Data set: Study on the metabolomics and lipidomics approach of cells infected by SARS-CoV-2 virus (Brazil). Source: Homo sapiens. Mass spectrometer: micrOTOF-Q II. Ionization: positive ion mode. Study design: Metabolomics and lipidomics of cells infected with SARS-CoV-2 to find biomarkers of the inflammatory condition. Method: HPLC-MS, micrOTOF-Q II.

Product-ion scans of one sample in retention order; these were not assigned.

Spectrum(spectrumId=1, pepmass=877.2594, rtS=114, productMz=[292.7635, 292.9450, 293.0996, 294.0928, 300.3513, 315.0711, 337.0399, 632.1682, 638.0980, 639.1284, 727.0338, 743.9219], ab=[383, 255, 10000, 5830, 298, 1532, 1021, 1532, 1320, 1830, 1234, 638])

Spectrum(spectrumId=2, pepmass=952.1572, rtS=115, productMz=[293.1872, 315.0778, 316.0809, 337.1065, 370.1660, 529.2896, 566.0398, 628.1169, 661.3623, 662.0704, 662.2665, 662.9193, 663.2040, 711.0578], ab=[1049, 10000, 1659, 878, 781, 854, 610, 464, 512, 732, 488, 585, 805, 659])

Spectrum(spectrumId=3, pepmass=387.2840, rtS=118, productMz=[97.0552, 98.0604, 109.0567, 119.0865, 139.0566, 157.0948, 271.2719, 272.2149, 273.2150, 287.1942, 289.2094, 293.0920, 302.0101, 387.2872], ab=[1317, 878, 1216, 1216, 1385, 1453, 1351, 1621, 1182, 676, 4866, 1250, 1757, 10000])

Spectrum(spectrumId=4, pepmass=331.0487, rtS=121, productMz=[110.0145, 110.0670, 315.0806], ab=[8200, 10000, 4202])

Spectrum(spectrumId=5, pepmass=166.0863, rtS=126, productMz=[91.0492, 92.0513, 93.0621, 102.0487, 103.0508, 104.0547, 105.0547, 107.0464, 108.0578, 117.0543, 118.0539, 119.0889, 120.0779, 121.0774], ab=[1301, 204, 479, 381, 7007, 856, 140, 158, 245, 170, 324, 185, 10000, 864])

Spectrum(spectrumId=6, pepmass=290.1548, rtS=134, productMz=[85.0343, 98.9920, 101.0478, 102.0561, 104.0655, 107.0882, 111.0336, 112.0407, 114.0504, 129.0757, 132.0644, 160.0653, 272.0924], ab=[670, 516, 544, 2175, 516, 753, 865, 307, 3794, 641, 10000, 4519, 600])

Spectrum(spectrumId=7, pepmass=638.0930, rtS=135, productMz=[114.0546, 132.0600, 133.0734, 160.0536, 293.0960, 293.3156, 293.8659, 294.1004, 294.2144, 346.0098, 347.0118, 348.0261, 388.1016, 578.8784], ab=[293, 2365, 458, 181, 10000, 135, 188, 1008, 142, 171, 165, 158, 168, 145])

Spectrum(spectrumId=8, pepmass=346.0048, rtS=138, productMz=[89.9359, 97.0648, 98.0726, 99.0898, 111.0917, 112.0985, 113.1033, 115.9737, 132.9862, 157.0087, 174.0068, 258.0335, 302.0188, 303.0298], ab=[468, 1489, 497, 1100, 1636, 6064, 692, 721, 477, 428, 565, 2939, 10000, 1217])

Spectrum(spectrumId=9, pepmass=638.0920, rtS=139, productMz=[112.0966, 113.1035, 114.0501, 132.0682, 160.0481, 292.9894, 293.0950, 294.0983, 295.1029, 302.0715, 346.0226, 347.0163, 394.3489, 489.7337], ab=[138, 244, 138, 1035, 325, 135, 10000, 1354, 454, 135, 202, 511, 150, 120])

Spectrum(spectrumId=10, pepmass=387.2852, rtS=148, productMz=[97.0682, 101.0518, 109.0874, 253.1795, 271.2005, 274.7135, 341.0244, 346.0624, 366.8483, 366.9881, 369.7820, 387.2823], ab=[1449, 2261, 956, 406, 928, 1130, 724, 956, 1305, 348, 319, 10000])

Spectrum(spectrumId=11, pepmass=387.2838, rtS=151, productMz=[97.0675, 98.0619, 109.0667, 112.1002, 113.0544, 123.0837, 191.1410, 272.1992, 273.2108, 302.0196, 325.0176, 343.0298, 369.2800, 387.2896], ab=[1531, 1317, 1210, 1246, 1210, 1531, 1494, 1317, 1210, 1032, 1459, 1317, 1388, 10000])

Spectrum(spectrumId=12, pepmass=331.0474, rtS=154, productMz=[98.9894, 105.0671, 107.9897, 124.0536, 124.9993, 126.0070, 242.9303, 270.0059, 277.0681, 287.0208, 314.7504, 314.9368, 315.0739, 316.3155], ab=[1305, 836, 444, 313, 992, 2245, 392, 548, 887, 1958, 287, 339, 10000, 601])

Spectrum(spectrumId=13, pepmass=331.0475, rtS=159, productMz=[98.9997, 110.0663, 116.0220, 117.8760, 126.0072, 144.0188, 248.7705, 268.8711, 287.0533, 303.8679, 314.8907, 315.0736, 316.0976, 329.2569], ab=[652, 720, 566, 703, 8027, 1715, 532, 566, 772, 395, 686, 10000, 463, 497])

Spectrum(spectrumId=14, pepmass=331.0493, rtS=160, productMz=[57.0796, 98.9983, 113.0079, 116.0188, 122.0576, 124.9953, 125.9235, 126.0090, 130.9972, 144.0216, 145.0004, 213.7663, 302.1026, 315.0767], ab=[403, 2744, 845, 576, 883, 998, 461, 5337, 825, 3435, 634, 634, 864, 10000])

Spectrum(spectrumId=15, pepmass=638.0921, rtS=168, productMz=[88.0338, 114.0514, 132.0612, 133.0754, 160.0594, 293.0980, 294.0969, 347.0249, 443.0136, 471.9134, 498.5093, 550.4954, 596.6980, 600.1515], ab=[214, 271, 2002, 143, 406, 10000, 1429, 500, 150, 154, 192, 192, 154, 150])

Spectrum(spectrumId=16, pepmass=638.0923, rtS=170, productMz=[114.0486, 132.0624, 134.0749, 156.0012, 160.0649, 193.0053, 293.0974, 293.3269, 294.1000, 295.1038, 302.0077, 303.0261, 347.0110, 594.9641], ab=[659, 1141, 156, 121, 409, 184, 10000, 128, 1124, 219, 191, 222, 551, 121])

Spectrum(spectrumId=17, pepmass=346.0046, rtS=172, productMz=[95.0561, 97.0796, 99.0828, 99.9799, 100.9494, 111.0896, 112.0996, 113.1044, 133.9833, 153.0101, 244.0081, 258.0249, 302.0192, 303.0163], ab=[729, 1432, 930, 704, 842, 3455, 2839, 1570, 591, 603, 641, 2374, 10000, 1771])

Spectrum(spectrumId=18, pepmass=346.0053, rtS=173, productMz=[95.0569, 97.0702, 98.0806, 99.0884, 111.0891, 112.1014, 113.1127, 117.9481, 131.0055, 143.9732, 258.0321, 302.0204, 303.0181, 346.0097], ab=[767, 3362, 696, 1533, 3362, 4517, 1085, 672, 649, 1179, 1533, 10000, 1368, 979])

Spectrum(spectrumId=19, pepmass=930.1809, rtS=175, productMz=[293.0938, 294.0932, 300.0660, 309.1487, 349.0087, 363.0614, 364.9938, 638.0637, 639.1003, 639.9785, 641.0638, 643.1044, 681.0228, 843.9269], ab=[10000, 5942, 1812, 942, 3767, 1305, 1666, 2319, 3984, 1014, 2463, 2971, 1160, 2463])

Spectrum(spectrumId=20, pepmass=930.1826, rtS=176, productMz=[185.1111, 211.7954, 293.0970, 294.1060, 295.1171, 304.0489, 350.9485, 639.0860, 640.1226, 641.1174, 641.3048, 642.0953, 726.9482, 735.9663], ab=[2332, 1503, 10000, 2590, 1554, 2280, 1969, 2332, 2900, 3730, 2487, 1243, 1399, 1503])

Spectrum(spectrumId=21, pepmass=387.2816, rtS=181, productMz=[97.0643, 101.0507, 109.0889, 110.0634, 121.1062, 253.1885, 267.0439, 271.1959, 272.1965, 273.1979, 289.2128, 302.0309, 370.0050, 387.2864], ab=[2812, 3750, 3125, 1830, 2053, 1697, 2009, 1964, 1652, 1741, 5757, 2722, 1741, 10000])

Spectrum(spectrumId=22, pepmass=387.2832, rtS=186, productMz=[97.0629, 105.0798, 109.0550, 119.0794, 133.0904, 253.1969, 271.2031, 274.1172, 303.0227, 343.0209, 355.0142, 369.2978, 384.8887, 387.2799], ab=[3762, 1387, 3689, 1312, 594, 1163, 643, 619, 668, 941, 693, 544, 594, 10000])

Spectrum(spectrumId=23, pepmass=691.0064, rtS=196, productMz=[112.0942, 130.9728, 346.0542, 389.9989, 399.0600, 429.0049, 442.0471, 478.9268, 603.0602, 604.0158, 628.9927, 647.0115, 647.9987, 691.0128], ab=[2678, 2202, 2262, 2559, 2678, 2202, 2202, 2322, 5479, 4226, 2500, 10000, 6787, 2202])

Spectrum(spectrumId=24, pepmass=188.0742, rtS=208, productMz=[91.0470, 102.0525, 115.0501, 116.0608, 117.0483, 117.9801, 118.0619, 118.1283, 130.1571, 141.9686, 142.0584, 154.9489], ab=[2360, 2247, 10000, 2698, 1686, 1349, 5674, 1011, 1630, 1742, 787, 506])

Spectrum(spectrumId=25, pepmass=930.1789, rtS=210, productMz=[292.9124, 293.0937, 295.0793, 309.8769, 315.0635, 460.1857, 622.9819, 638.1091, 639.0859, 640.0895, 641.1104, 658.3680, 724.9512, 898.0930], ab=[1276, 10000, 2349, 2349, 1677, 2147, 2820, 1744, 2886, 1477, 2349, 1141, 1074, 1006])

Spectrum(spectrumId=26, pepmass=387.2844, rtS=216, productMz=[97.0576, 109.0624, 119.0779, 135.1177, 142.0616, 272.8741, 273.2041, 286.1353, 316.8446, 337.0305, 346.0062, 349.0381, 371.0129, 387.2800], ab=[3545, 5771, 1864, 1682, 818, 1637, 1182, 2363, 1682, 1591, 1818, 1318, 1227, 10000])

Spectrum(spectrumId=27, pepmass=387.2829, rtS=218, productMz=[59.8975, 97.0525, 106.0634, 109.0633, 151.0365, 210.9739, 253.2035, 267.9353, 272.1991, 302.0069, 337.0542, 352.3099, 355.0202, 371.0080], ab=[3094, 3300, 4330, 10000, 3918, 3918, 3714, 4330, 2681, 4743, 2063, 3816, 4020, 3714])

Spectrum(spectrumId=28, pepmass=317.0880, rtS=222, productMz=[98.9937, 99.0848, 114.0535, 125.0001, 126.0147, 144.0267, 213.0486, 259.0858, 289.0597, 294.0411, 299.0857, 300.0572, 315.0728, 317.0879], ab=[2097, 1177, 1254, 409, 4041, 1892, 1202, 870, 946, 997, 2659, 997, 10000, 5420])

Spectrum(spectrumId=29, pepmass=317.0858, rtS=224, productMz=[98.9980, 116.0240, 118.0638, 126.0081, 127.0113, 128.0305, 144.0211, 198.0317, 213.1100, 222.1028, 289.1458, 299.0650, 301.0666, 315.0789], ab=[440, 370, 972, 10000, 1227, 1204, 787, 695, 509, 347, 648, 1180, 602, 9214])

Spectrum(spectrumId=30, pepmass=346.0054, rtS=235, productMz=[97.0719, 97.9613, 99.0840, 111.0846, 112.0967, 113.1021, 116.9824, 125.9929, 131.9686, 132.9844, 136.0611, 258.0242, 302.0178, 303.0302], ab=[3179, 603, 1583, 2450, 6694, 1130, 1181, 616, 653, 603, 967, 2186, 10000, 1583])

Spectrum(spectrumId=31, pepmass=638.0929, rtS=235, productMz=[113.1030, 132.0611, 133.0917, 144.0796, 160.0620, 217.8720, 293.0976, 294.0980, 295.0871, 345.0302, 347.0033, 348.0098, 352.9140, 578.2001], ab=[311, 1406, 161, 197, 244, 192, 10000, 1904, 291, 223, 975, 275, 249, 223])

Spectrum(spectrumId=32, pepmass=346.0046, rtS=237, productMz=[97.0688, 98.0739, 99.0878, 111.0850, 112.0255, 112.0950, 113.1047, 116.9784, 142.0081, 169.0518, 258.0180, 287.9995, 302.0170, 303.0255], ab=[1805, 911, 2793, 668, 714, 7344, 1199, 1897, 652, 759, 880, 804, 10000, 3020])

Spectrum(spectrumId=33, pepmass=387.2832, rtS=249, productMz=[97.0577, 109.0661, 117.0888, 122.0978, 129.0747, 265.9214, 271.1980, 290.2172, 302.8200, 347.0027, 347.2575, 361.7838, 370.9969, 387.2818], ab=[10000, 2384, 988, 2966, 1976, 1221, 1686, 1105, 930, 2035, 930, 1395, 1337, 9883])

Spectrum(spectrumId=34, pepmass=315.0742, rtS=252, productMz=[126.0131, 135.0852, 160.9689, 193.8026, 257.0927, 266.9713, 273.3284, 296.1517, 299.0855], ab=[10000, 3332, 4023, 4825, 2988, 3447, 2988, 3908, 4482])

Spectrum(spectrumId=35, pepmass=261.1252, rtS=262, productMz=[132.0905], ab=[10000])

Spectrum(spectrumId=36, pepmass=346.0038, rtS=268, productMz=[99.0930, 111.1078, 112.0985, 113.0090, 113.1067, 114.1059, 116.9630, 132.9428, 258.0296, 284.0229, 300.0246, 301.0232, 302.0184, 303.0249], ab=[1846, 1121, 4790, 1238, 1542, 1145, 1915, 1075, 6660, 1121, 1682, 1238, 10000, 1705])

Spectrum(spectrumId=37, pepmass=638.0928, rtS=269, productMz=[114.0562, 115.9709, 132.0642, 160.0635, 196.8663, 293.0982, 294.0990, 294.2041, 299.9156, 305.0244, 347.0137, 445.9258, 453.1350, 594.1818], ab=[252, 348, 2903, 893, 266, 10000, 1063, 327, 443, 300, 580, 396, 252, 259])

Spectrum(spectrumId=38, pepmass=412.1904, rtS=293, productMz=[99.0262, 126.0166, 127.0142, 251.0630, 285.0420, 348.0990, 350.1075, 353.0581, 373.2486, 373.3936, 391.2874, 396.7611, 397.0256], ab=[2191, 10000, 1507, 959, 3836, 3288, 4107, 4793, 3013, 3151, 959, 1232, 5478])

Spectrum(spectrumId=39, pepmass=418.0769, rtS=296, productMz=[116.0148, 126.0188, 141.0063, 146.0563, 224.0692, 273.0602, 275.0457, 300.0766, 315.0708, 317.0965, 322.0316, 363.4190, 366.0938, 418.0816], ab=[2042, 2084, 1625, 2500, 1875, 10000, 1666, 1208, 1417, 1708, 1375, 1333, 1375, 4333])

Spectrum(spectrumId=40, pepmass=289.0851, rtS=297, productMz=[149.8103, 239.7733, 287.0861], ab=[10000, 1428, 7856])

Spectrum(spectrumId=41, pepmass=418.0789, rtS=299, productMz=[99.0038, 100.0147, 112.0373, 126.0105, 252.0144, 270.0424, 272.1300, 273.0720, 274.0797, 299.0251, 302.0110, 314.0245, 342.1198, 353.1931], ab=[2010, 6084, 2527, 1753, 1547, 2062, 1855, 9331, 1907, 10000, 1340, 4175, 1547, 3970])

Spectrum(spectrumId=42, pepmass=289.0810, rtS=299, productMz=[103.0563, 105.0302, 107.0465, 258.8221, 287.0723], ab=[5195, 5325, 5455, 6757, 10000])

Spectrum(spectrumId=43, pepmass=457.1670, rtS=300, productMz=[100.0724, 103.0252, 109.0840, 111.0775, 112.0706, 124.1098, 142.1184, 344.0049, 345.9999, 369.0759, 393.1841, 394.1827, 395.1778, 396.1761], ab=[984, 960, 937, 1288, 960, 1077, 4402, 1147, 1054, 960, 10000, 6230, 4216, 1382])

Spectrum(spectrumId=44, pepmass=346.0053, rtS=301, productMz=[95.0547, 97.0725, 98.0727, 99.0382, 99.0904, 111.1078, 112.1026, 113.9563, 115.9714, 157.0233, 160.0142, 258.0422, 302.0188, 303.0266], ab=[804, 3035, 1089, 1107, 1053, 1125, 3928, 947, 1107, 839, 857, 2411, 10000, 1589])

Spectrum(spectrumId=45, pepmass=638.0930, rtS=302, productMz=[102.0510, 132.0645, 149.0569, 260.0359, 280.1500, 293.0960, 293.2277, 293.7687, 294.0983, 313.9840, 318.9622, 346.0046, 347.0171, 527.9481], ab=[332, 1294, 497, 423, 356, 10000, 448, 356, 1368, 340, 415, 373, 1186, 332])

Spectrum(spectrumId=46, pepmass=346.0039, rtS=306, productMz=[97.0689, 98.0194, 98.9961, 103.9658, 111.0881, 112.0984, 115.0540, 157.0115, 258.0288, 259.0399, 277.0290, 302.0267, 303.0273, 311.9193], ab=[4587, 1323, 1353, 1353, 4207, 10000, 1442, 1588, 2793, 1530, 1617, 6973, 6792, 1471])

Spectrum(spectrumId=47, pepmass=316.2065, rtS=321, productMz=[95.0781, 97.0894, 102.0884, 103.0357, 103.0853, 115.0428, 121.0807, 123.1095, 124.1134, 133.0820, 245.0154, 256.9900, 278.2151, 297.1660], ab=[782, 301, 10000, 1645, 724, 284, 272, 446, 220, 237, 255, 243, 278, 301])

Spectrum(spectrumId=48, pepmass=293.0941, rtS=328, productMz=[90.0499, 101.0436, 102.0497, 104.0807, 114.0538, 115.0624, 115.9568, 132.0624, 133.0605, 160.0577, 161.0726, 162.0718, 246.0364, 293.0932], ab=[676, 2439, 3259, 861, 7109, 1516, 697, 10000, 922, 7109, 1045, 922, 881, 7314])

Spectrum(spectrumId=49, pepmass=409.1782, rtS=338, productMz=[322.1128, 349.1880, 350.1754, 406.8606, 406.9915, 407.1866, 409.1841], ab=[51, 176, 79, 62, 59, 3623, 10000])

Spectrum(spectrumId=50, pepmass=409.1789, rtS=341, productMz=[91.1088, 104.0573, 126.1518, 194.0273, 311.9762, 349.1862, 350.1813, 351.0710, 369.3639, 393.2104, 406.8772, 406.9985, 407.1890, 409.1838], ab=[91, 112, 84, 89, 112, 288, 167, 155, 128, 103, 89, 126, 4785, 10000])

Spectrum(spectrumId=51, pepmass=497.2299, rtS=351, productMz=[103.0420, 495.2418, 497.2348], ab=[51, 2388, 10000])

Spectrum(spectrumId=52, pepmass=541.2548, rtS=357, productMz=[481.2668, 539.2654, 541.2605], ab=[106, 1892, 10000])

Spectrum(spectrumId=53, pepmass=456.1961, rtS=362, productMz=[103.0467, 110.0731, 115.0507, 133.0801, 215.0892, 261.9810, 262.1591, 263.1628, 280.1679, 281.1667, 282.1676, 327.1931, 415.2454, 456.2010], ab=[736, 148, 564, 435, 313, 179, 10000, 2239, 1813, 453, 202, 146, 204, 4180])

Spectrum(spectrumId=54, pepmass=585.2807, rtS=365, productMz=[132.0627, 293.0940, 294.0989, 442.2322, 525.2836, 526.2797, 583.2895, 585.2867], ab=[64, 323, 82, 50, 263, 94, 2766, 10000])

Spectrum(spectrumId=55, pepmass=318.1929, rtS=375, productMz=[89.0565, 103.0363, 106.0442, 113.0568, 117.0739, 132.9742, 133.0836, 137.1492, 149.0736, 177.1152, 203.1206, 283.1970, 289.7799, 316.0867], ab=[712, 2354, 712, 687, 483, 229, 10000, 255, 432, 509, 471, 432, 178, 522])

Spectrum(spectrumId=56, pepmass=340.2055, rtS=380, productMz=[89.0518, 98.0015, 102.0672, 103.0398, 113.0730, 121.0827, 131.0609, 133.0871, 158.0927, 270.0343, 283.1733, 303.0789, 304.0321, 338.1640], ab=[879, 696, 978, 2272, 614, 464, 531, 10000, 796, 812, 962, 1244, 713, 730])

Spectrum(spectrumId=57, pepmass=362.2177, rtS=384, productMz=[89.0554, 103.0389, 107.0509, 112.1004, 133.0832, 280.1657, 281.1685, 283.1772, 302.0184, 303.0230, 329.0879, 346.0132, 351.1835, 360.1247], ab=[4402, 4580, 2058, 2854, 8584, 10000, 2279, 2722, 9180, 1792, 1615, 4270, 1416, 6108])

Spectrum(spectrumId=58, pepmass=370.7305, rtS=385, productMz=[89.0513, 103.0364, 104.0352, 131.0981, 133.0854, 134.1120, 175.0950, 177.1031, 279.1441, 297.1554, 307.1659, 309.1560, 327.1710, 355.1554], ab=[684, 10000, 458, 563, 4875, 428, 391, 706, 4312, 947, 398, 4072, 406, 1631])

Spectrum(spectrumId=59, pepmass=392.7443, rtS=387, productMz=[89.0537, 103.0347, 115.0694, 117.0854, 133.0857, 177.1130, 283.1691, 284.2136, 309.1662, 341.2607, 347.1502, 353.2123, 373.2785, 386.2319], ab=[2374, 5303, 859, 3232, 10000, 1970, 2172, 985, 1262, 884, 1364, 1086, 1541, 1035])

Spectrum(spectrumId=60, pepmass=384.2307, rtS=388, productMz=[89.0539, 97.0627, 103.0407, 104.0442, 126.0110, 133.0835, 271.2174, 281.9254, 289.2287, 294.0732, 295.1916, 309.1872, 339.2011, 350.2069], ab=[3005, 2428, 8267, 2947, 2255, 10000, 2600, 2600, 2485, 2255, 3411, 2544, 2369, 2891])

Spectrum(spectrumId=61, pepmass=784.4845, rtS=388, productMz=[133.0885, 309.1927, 353.2131, 397.2408, 398.2234, 441.2776, 485.2942, 723.4169, 767.4568, 768.4598, 768.6601, 769.1542, 769.4487, 784.4908], ab=[372, 186, 234, 351, 194, 221, 168, 239, 4043, 2184, 285, 200, 516, 10000])

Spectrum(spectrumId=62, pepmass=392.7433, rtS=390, productMz=[95.0404, 103.0336, 104.0348, 105.0549, 117.0882, 131.0890, 133.0866, 134.0901, 277.1381, 293.0822, 309.1709, 316.0526, 325.2531, 362.2533], ab=[1375, 6982, 1051, 1078, 2211, 1617, 10000, 1321, 1024, 997, 970, 1078, 1428, 1725])

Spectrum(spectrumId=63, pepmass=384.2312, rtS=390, productMz=[99.0895, 103.0420, 109.0708, 113.1029, 114.0515, 133.0888, 256.0212, 263.9828, 283.1782, 287.1943, 302.0281, 327.1159, 352.2327, 372.2135], ab=[1841, 10000, 2189, 2488, 1990, 3582, 2040, 1542, 2438, 2637, 2686, 2090, 1692, 1692])

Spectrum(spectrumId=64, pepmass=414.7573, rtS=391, productMz=[89.0502, 98.9934, 103.0373, 112.1057, 124.9948, 133.0848, 271.0368, 279.1411, 295.1794, 323.1759, 353.1746, 365.1725, 399.1778, 413.2079], ab=[391, 376, 10000, 450, 752, 1902, 450, 531, 1342, 892, 2417, 442, 1216, 486])

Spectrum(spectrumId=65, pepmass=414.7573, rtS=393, productMz=[99.9982, 103.0371, 112.1115, 131.0723, 133.0899, 279.1426, 323.1662, 327.1971, 341.1765, 353.1825, 365.1593, 366.1642, 399.1778, 413.1664], ab=[388, 10000, 898, 426, 1248, 434, 2549, 829, 921, 2070, 662, 441, 1393, 647])

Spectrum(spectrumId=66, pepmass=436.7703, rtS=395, productMz=[103.0367, 105.0782, 120.0769, 131.0670, 133.0857, 250.1473, 283.1768, 307.1619, 309.1622, 311.9204, 315.0948, 339.1963, 372.2428, 399.0443], ab=[2067, 2405, 1561, 1477, 10000, 1857, 1181, 1224, 1561, 1477, 1181, 1266, 1308, 1435])

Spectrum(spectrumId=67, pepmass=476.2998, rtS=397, productMz=[93.0409, 133.0874, 283.1711, 302.0277, 309.1920, 334.9142, 340.0630, 346.0278, 353.2039, 441.7968, 459.0898, 459.2783, 460.2760, 461.2908], ab=[539, 3428, 770, 603, 1232, 681, 539, 693, 975, 603, 796, 10000, 1733, 988])

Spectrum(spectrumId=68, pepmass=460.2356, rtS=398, productMz=[103.0355, 104.0398, 115.0500, 133.0851, 147.0723, 258.0231, 279.1349, 293.1076, 295.1783, 323.1646, 339.1945, 346.0066, 397.1977, 443.2139], ab=[10000, 1193, 500, 2500, 728, 719, 570, 597, 562, 781, 1307, 1465, 2957, 1588])

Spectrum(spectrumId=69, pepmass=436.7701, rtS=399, productMz=[103.0317, 118.9774, 131.0880, 133.0926, 173.9062, 283.1572, 296.0931, 390.9967, 417.2521, 434.2079], ab=[5501, 3168, 7333, 7837, 1833, 10000, 5167, 2167, 2167, 6501])

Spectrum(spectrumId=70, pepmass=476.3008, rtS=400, productMz=[117.0898, 133.0861, 283.1973, 309.1806, 346.0112, 371.2231, 393.1631, 403.1788, 415.2433, 416.2566, 422.1593, 459.2782, 460.2880, 476.2957], ab=[528, 1216, 590, 737, 1118, 750, 467, 528, 909, 639, 516, 10000, 2040, 1241])

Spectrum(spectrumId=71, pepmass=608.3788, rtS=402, productMz=[89.0544, 130.0409, 177.1115, 315.0816, 346.0104, 371.2208, 372.2060, 397.2341, 441.2802, 459.2728, 547.3229, 591.3625, 592.3661, 593.3799], ab=[604, 604, 604, 1261, 482, 552, 455, 692, 744, 464, 508, 10000, 2759, 630])

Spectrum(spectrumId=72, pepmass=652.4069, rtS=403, productMz=[129.0973, 133.0806, 293.0178, 311.1919, 346.0045, 353.2171, 397.2365, 529.3174, 591.3453, 617.4324, 635.3896, 636.3891, 636.5745, 652.4068], ab=[526, 1456, 451, 639, 611, 573, 771, 930, 526, 470, 6230, 4031, 677, 10000])

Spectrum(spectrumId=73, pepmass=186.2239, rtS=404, productMz=[102.0504, 128.1442, 130.1588, 131.1594, 186.2247], ab=[155, 1154, 10000, 1057, 2428])

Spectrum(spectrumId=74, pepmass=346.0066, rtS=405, productMz=[97.0743, 111.0897, 112.0965, 114.9301, 115.9903, 122.0945, 128.9727, 136.0801, 258.0272, 300.0163, 302.0214, 303.0148, 327.1883, 344.0864], ab=[1804, 8711, 7988, 1907, 1340, 2345, 1417, 3118, 5542, 1598, 10000, 3660, 1495, 1495])

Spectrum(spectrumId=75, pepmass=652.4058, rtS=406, productMz=[107.0472, 112.0522, 293.0968, 309.1844, 324.0580, 338.2272, 395.2412, 553.8819, 564.3187, 572.0321, 605.0610, 635.3771, 636.3779, 652.4125], ab=[850, 850, 1483, 833, 1133, 883, 900, 767, 767, 1000, 833, 10000, 3533, 8999])

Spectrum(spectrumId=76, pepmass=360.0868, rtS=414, productMz=[117.0558, 258.0499, 259.0463, 273.0587, 274.0694, 275.0544, 285.0594, 287.0765, 288.0757, 289.0635, 302.0294, 331.0703, 342.0739, 360.0885], ab=[223, 233, 442, 2808, 264, 748, 172, 236, 277, 182, 260, 339, 296, 10000])

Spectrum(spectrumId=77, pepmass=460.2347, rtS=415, productMz=[103.0350, 104.0413, 133.0871, 147.0605, 282.1537, 302.0138, 323.1724, 341.1730, 346.0113, 347.0156, 397.2035, 421.1677, 443.2209, 460.2319], ab=[10000, 960, 748, 748, 737, 1875, 870, 982, 2656, 792, 2935, 659, 1373, 1161])

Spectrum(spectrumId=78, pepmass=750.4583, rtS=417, productMz=[100.0713, 102.0640, 144.1033, 302.1984, 339.2218, 381.2232, 399.2317, 413.2512, 449.2670, 560.3507, 592.3654, 593.3657, 594.3749, 750.4636], ab=[1031, 1931, 3413, 1396, 1289, 2384, 1285, 3059, 1331, 1050, 10000, 3975, 925, 7871])

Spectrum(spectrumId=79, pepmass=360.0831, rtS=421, productMz=[118.0529, 123.0282, 256.0293, 273.0531, 273.1404, 274.0580, 285.0604, 287.0616, 298.1541, 301.2642, 302.0132, 342.0031, 343.1708, 360.0873], ab=[374, 391, 565, 1635, 383, 496, 452, 452, 791, 452, 426, 417, 391, 10000])

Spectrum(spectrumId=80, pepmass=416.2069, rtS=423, productMz=[100.0110, 103.0334, 104.0426, 113.0540, 125.0038, 140.0246, 294.1474, 302.0114, 313.1843, 323.1731, 353.1833, 368.0292, 399.1790, 400.1823], ab=[1141, 10000, 1467, 1277, 1033, 1168, 1196, 1631, 1087, 2283, 3423, 1087, 2256, 1494])

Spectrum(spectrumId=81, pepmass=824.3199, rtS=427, productMz=[102.0489, 110.0906, 113.0659, 115.0820, 120.0793, 129.1011, 147.0591, 262.1657, 293.1111, 297.9547, 319.1534, 383.7517, 489.1523, 554.2828], ab=[1897, 1962, 1543, 2830, 10000, 4404, 1543, 1639, 2766, 1543, 1704, 1704, 1608, 1801])

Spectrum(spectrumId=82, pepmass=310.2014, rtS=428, productMz=[91.0596, 103.0360, 107.0722, 119.0804, 121.0979, 203.0858, 251.1111, 263.1483, 274.0894, 274.1599, 282.2381], ab=[2249, 10000, 2791, 3023, 2404, 465, 3566, 2869, 2714, 2946, 2404])

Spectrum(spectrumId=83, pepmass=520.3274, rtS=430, productMz=[100.0185, 168.0620, 297.0621, 298.0360, 302.1431, 307.1507, 324.0760, 326.0743, 342.0940, 346.1349, 459.2691, 503.3114, 504.3104, 518.1154], ab=[1299, 1299, 2986, 2520, 2130, 5479, 8779, 1299, 2026, 2285, 2026, 7246, 1714, 10000])

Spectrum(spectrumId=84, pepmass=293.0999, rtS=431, productMz=[86.0535, 95.0418, 101.0439, 102.0513, 114.0533, 115.9555, 125.0757, 131.9928, 132.0597, 133.9651, 160.0613, 275.1958, 293.1022], ab=[2544, 1228, 1316, 4241, 6782, 1345, 731, 292, 10000, 497, 6460, 760, 3625])

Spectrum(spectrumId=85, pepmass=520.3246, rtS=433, productMz=[262.0914, 306.1398, 307.1578, 324.0670, 326.0836, 327.0614, 342.0778, 344.0702, 346.0051, 346.1240, 373.3860, 459.2758, 503.3003, 518.1058], ab=[1404, 1428, 2277, 5640, 3899, 1622, 1526, 1477, 2808, 1913, 1381, 3098, 4019, 10000])

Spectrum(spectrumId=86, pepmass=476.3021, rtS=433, productMz=[93.0079, 112.0994, 133.0833, 162.1077, 285.1654, 301.0558, 346.0137, 371.2073, 415.2558, 420.2162, 428.9141, 429.1396, 435.0170, 459.2788], ab=[1560, 2908, 1383, 1525, 1702, 1525, 3369, 1595, 1454, 1241, 1489, 1241, 1383, 10000])

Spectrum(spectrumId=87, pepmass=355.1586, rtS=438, productMz=[92.9826, 97.9361, 98.0882, 99.9099, 107.0778, 133.0868, 147.0643, 273.0660, 273.1935, 321.2254, 338.2574], ab=[2856, 5713, 8809, 5952, 3809, 5952, 7383, 10000, 9761, 2142, 4285])

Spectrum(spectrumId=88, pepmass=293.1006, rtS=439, productMz=[102.0603, 105.0653, 114.0563, 114.9257, 115.9627, 132.0677, 141.1713, 160.0686, 160.2100], ab=[919, 638, 1632, 638, 1760, 10000, 740, 4465, 510])

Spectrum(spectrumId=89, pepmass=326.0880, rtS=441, productMz=[102.0418, 103.0349, 209.0644, 254.1057, 270.1019, 276.0864, 285.0489, 290.1054, 291.1136, 292.1227, 307.0592, 308.0270, 308.2152, 326.0848], ab=[900, 1055, 361, 284, 284, 320, 865, 557, 1108, 415, 338, 344, 273, 10000])

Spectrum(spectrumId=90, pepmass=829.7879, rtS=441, productMz=[95.0525, 117.1084, 120.0819, 129.0967, 263.0936, 285.1682, 293.1951, 339.2061, 343.2003, 352.1077, 393.9576, 450.2702, 498.3042, 535.2775], ab=[3193, 3682, 4722, 4583, 3472, 4307, 3472, 3264, 10000, 3403, 3333, 3542, 3333, 3889])

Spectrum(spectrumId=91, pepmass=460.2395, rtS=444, productMz=[97.0680, 103.0395, 104.0346, 131.0663, 177.1161, 302.0224, 313.1823, 321.1471, 339.2020, 344.2103, 346.0082, 385.2084, 443.1960, 444.2186], ab=[2095, 10000, 1425, 1396, 1089, 4609, 1173, 1285, 2515, 1787, 7876, 1145, 2012, 1173])
